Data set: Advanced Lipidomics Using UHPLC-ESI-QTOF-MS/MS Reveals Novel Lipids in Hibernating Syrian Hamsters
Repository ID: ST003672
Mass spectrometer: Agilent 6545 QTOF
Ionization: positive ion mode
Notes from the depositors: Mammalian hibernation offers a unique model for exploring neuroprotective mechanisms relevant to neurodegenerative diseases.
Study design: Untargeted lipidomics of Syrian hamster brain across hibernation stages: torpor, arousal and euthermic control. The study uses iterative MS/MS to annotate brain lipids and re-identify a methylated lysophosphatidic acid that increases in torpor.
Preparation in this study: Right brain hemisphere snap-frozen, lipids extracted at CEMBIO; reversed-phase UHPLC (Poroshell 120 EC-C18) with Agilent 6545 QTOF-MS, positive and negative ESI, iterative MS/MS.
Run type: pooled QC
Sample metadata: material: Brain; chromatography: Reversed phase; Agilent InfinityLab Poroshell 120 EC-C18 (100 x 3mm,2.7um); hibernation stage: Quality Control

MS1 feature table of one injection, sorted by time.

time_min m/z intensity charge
11.73 627.492 4.1e3 -
11.73 885.732 3.6e3 -
11.73 862.634 3.2e3 1
11.73 641.511 2.7e3 -
11.73 670.637 2.6e3 -
11.73 862.555 2.3e3 1
11.73 793.615 2.3e3 -
11.73 728.592 2.2e3 -
11.73 658.510 2.1e3 -
11.73 644.494 1.8e3 -
11.73 477.369 1.4e3 -
11.73 771.636 1.4e3 -
11.73 672.529 1.3e3 -
11.73 268.998 1.3e3 -
11.73 429.377 1.2e3 -
11.73 603.506 1.1e3 -
11.73 370.387 1.1e3 -
11.73 405.369 1.1e3 -
11.73 388.317 1.0e3 -
11.74 369.428 6.1e3 -
11.74 430.389 5.6e3 1
11.74 444.379 4.9e3 -
11.74 881.564 4.3e3 1
11.74 648.556 4.1e3 -
11.74 853.678 3.1e3 -
11.74 241.003 2.6e3 -
11.74 653.511 2.5e3 -
11.74 340.394 2.3e3 -
11.74 419.315 2.1e3 -
11.74 856.654 2.1e3 -
11.74 391.350 1.6e3 -
11.74 105.029 1.5e3 -
11.74 506.393 1.5e3 -
11.74 699.552 1.4e3 -
11.74 372.321 1.3e3 -
11.74 450.341 1.2e3 -
11.74 401.348 1.2e3 -
11.74 732.548 1.1e3 -
11.74 461.286 9.6e2 -
11.74 428.378 9.1e2 -
11.76 647.500 5.1e3 -
11.76 820.590 3.9e3 1
11.76 394.353 3.8e3 -
11.76 567.547 3.4e3 -
11.76 408.368 3.2e3 -
11.76 851.573 2.4e3 -
11.76 870.621 2.1e3 1
11.76 571.461 1.9e3 -
11.76 214.253 1.8e3 -
11.76 601.474 1.5e3 -
11.76 629.501 1.3e3 -
11.76 541.451 1.3e3 -
11.76 242.285 1.3e3 -
11.76 112.095 1.2e3 -
11.76 140.126 1.1e3 -
11.76 449.395 1.1e3 -
11.76 464.431 1.1e3 -
11.76 741.637 9.5e2 -
11.78 792.626 6.4e3 -
11.78 464.358 6.3e3 -
11.78 768.589 4.4e3 -
11.78 452.394 4.2e3 -
11.78 556.442 3.4e3 -
11.78 798.548 2.7e3 -
11.78 579.537 2.6e3 -
11.78 380.337 2.2e3 -
11.78 586.463 1.2e3 -
11.79 589.531 7.8e3 1
11.79 823.570 7.0e3 -
11.79 673.518 6.6e3 1
11.79 906.557 6.3e3 1
11.79 419.352 4.3e3 -
11.79 424.363 4.2e3 1
11.79 496.421 4.1e3 1
11.79 852.679 3.8e3 -
11.79 689.491 3.4e3 -
11.79 447.347 2.6e3 -
11.79 779.654 2.6e3 -
11.79 531.477 2.5e3 -
11.79 367.321 2.4e3 -
11.79 605.551 2.3e3 -
11.79 909.533 2.3e3 -
11.79 922.552 2.1e3 -
11.79 572.452 1.7e3 -
11.79 151.096 1.6e3 -
11.79 435.379 1.4e3 -
11.79 152.144 1.3e3 -
11.79 508.457 1.0e3 -
11.81 438.379 6.4e3 -
11.81 468.390 4.4e3 -
11.81 972.734 4.4e3 -
11.81 369.384 3.7e3 -
11.81 651.535 3.3e3 -
11.81 584.473 2.3e3 -
11.81 435.266 1.5e3 -
11.81 395.356 1.0e3 -
11.81 403.234 9.9e2 -
11.83 869.681 7.5e3 -
11.83 690.649 7.1e3 -
11.83 794.603 6.6e3 -
